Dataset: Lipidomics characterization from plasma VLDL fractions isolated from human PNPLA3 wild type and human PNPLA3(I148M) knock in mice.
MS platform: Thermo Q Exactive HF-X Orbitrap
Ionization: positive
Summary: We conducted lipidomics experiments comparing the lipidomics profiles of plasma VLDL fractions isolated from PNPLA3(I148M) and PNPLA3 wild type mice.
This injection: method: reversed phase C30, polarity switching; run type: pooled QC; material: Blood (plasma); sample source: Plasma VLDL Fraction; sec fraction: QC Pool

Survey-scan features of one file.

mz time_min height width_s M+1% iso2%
642.2101 6.12 4.0e5 9 65 -
389.1114 6.12 3.8e5 10 - -
224.8571 6.12 3.3e5 13 - -
327.0563 6.12 3.2e5 10 - -
519.1391 6.12 3.1e5 9 53 -
308.0253 6.12 2.7e5 8 - -
627.9076 6.12 2.6e5 11 64 -
250.0379 6.12 2.1e5 10 - -
419.0853 6.12 1.7e5 5 - -
224.0624 6.14 9.0e5 8 - -
489.1467 6.14 8.8e5 11 51 27
264.0901 6.14 8.4e5 9 - -
283.1209 6.14 8.3e5 10 - -
225.0603 6.14 8.2e5 6 - -
629.1346 6.14 7.1e5 10 - -
671.2410 6.14 7.0e5 8 - -
466.4101 6.14 6.7e5 9 - -
299.0616 6.14 5.7e5 10 - -
281.0517 6.14 4.5e5 9 - -
322.0772 6.14 4.5e5 7 - -
285.1001 6.14 4.5e5 9 - -
248.0586 6.14 4.3e5 6 - -
401.0753 6.14 4.2e5 10 41 -
670.2431 6.14 4.2e5 7 - -
684.2205 6.14 4.1e5 9 70 52
359.0284 6.14 3.4e5 5 - -
382.0443 6.14 3.2e5 9 - -
226.0421 6.14 3.0e5 4 - -
266.0692 6.14 2.6e5 7 - -
629.1171 6.14 2.6e5 3 - -
287.0797 6.14 2.2e5 12 - -
286.9887 6.14 1.8e5 10 - -
285.0092 6.15 2.7e5 8 - -
375.0950 6.15 2.6e5 10 - -
207.0320 6.15 1.8e5 9 - -
269.0689 6.16 2.6e5 6 - -
554.1768 6.20 2.1e5 29 - -
534.2040 6.21 2.1e5 6 - -
517.1779 6.23 1.8e5 6 - -
244.1907 6.24 5.8e5 78 12 -
277.1105 6.24 1.8e5 8 - -
422.3839 6.25 4.4e5 9 32 -
431.3843 6.25 2.5e5 11 - -
405.3572 6.25 1.9e5 8 - -
506.1732 6.29 3.3e5 9 49 26
378.3578 6.38 2.5e5 8 - -
329.0288 6.39 1.8e5 70 - -
522.2045 6.45 2.7e5 9 41 -
614.1431 6.51 4.2e5 10 54 41
250.1777 6.54 5.0e5 146 - -
474.3903 6.54 3.8e5 69 - -
303.1174 6.54 3.6e5 72 - -
223.0699 6.56 5.3e5 5 - -
376.3185 6.56 2.7e5 55 - -
430.3640 6.56 2.5e5 48 - -
269.0645 6.56 2.1e5 53 - -
409.3120 6.56 2.1e5 52 - -
524.1295 6.56 2.0e5 7 44 -
225.0654 6.56 1.9e5 5 - -
374.3028 6.56 1.8e5 53 - -
251.1115 6.56 1.8e5 55 - -
315.1774 6.56 1.7e5 73 - -
406.3291 6.57 4.5e5 55 29 -
268.1097 6.57 1.9e5 32 - -
302.3052 6.59 2.1e5 62 - -
350.2663 6.59 1.9e5 58 - -
443.1831 6.59 1.8e5 16 - -
413.1119 6.66 1.9e5 5 - -
675.1621 6.68 1.9e5 7 59 53
366.1393 6.69 2.0e5 65 - -
645.4983 6.69 1.9e5 62 - -
420.3322 6.69 1.8e5 59 - -
688.1623 6.71 1.7e5 7 60 -
503.1621 6.72 4.0e5 6 44 -
520.1890 6.72 2.6e5 7 45 -
445.1201 6.72 2.6e5 12 38 -
642.2110 6.74 2.1e5 7 56 45
478.1781 6.77 3.5e5 6 50 -
678.4708 6.77 2.9e5 15 - -
527.4351 6.78 4.5e5 225 - -
384.3471 6.78 3.2e5 125 - -
601.4716 6.78 1.9e5 71 - -
746.5626 6.80 4.0e5 241 - -
518.1733 6.82 3.6e5 6 49 -
354.3365 6.82 2.1e5 62 - -
776.5731 6.82 2.0e5 34 - -
454.2928 6.84 5.4e5 9 34 -
436.3418 6.84 2.7e5 9 35 -
790.5891 6.84 2.6e5 235 - -
429.2402 6.84 2.4e5 9 - -
479.3484 6.84 2.4e5 9 - -
803.5442 6.85 2.4e5 8 42 -
253.1274 6.88 1.8e5 53 - -
658.5104 6.90 8.4e5 75 - -
702.5372 6.90 6.5e5 66 - -
425.2871 6.90 1.7e5 72 - -
675.1616 6.93 3.0e5 7 60 37
281.1355 6.93 1.9e5 71 - -
487.1307 6.94 3.6e5 7 - -
395.3559 6.94 2.7e5 137 - -
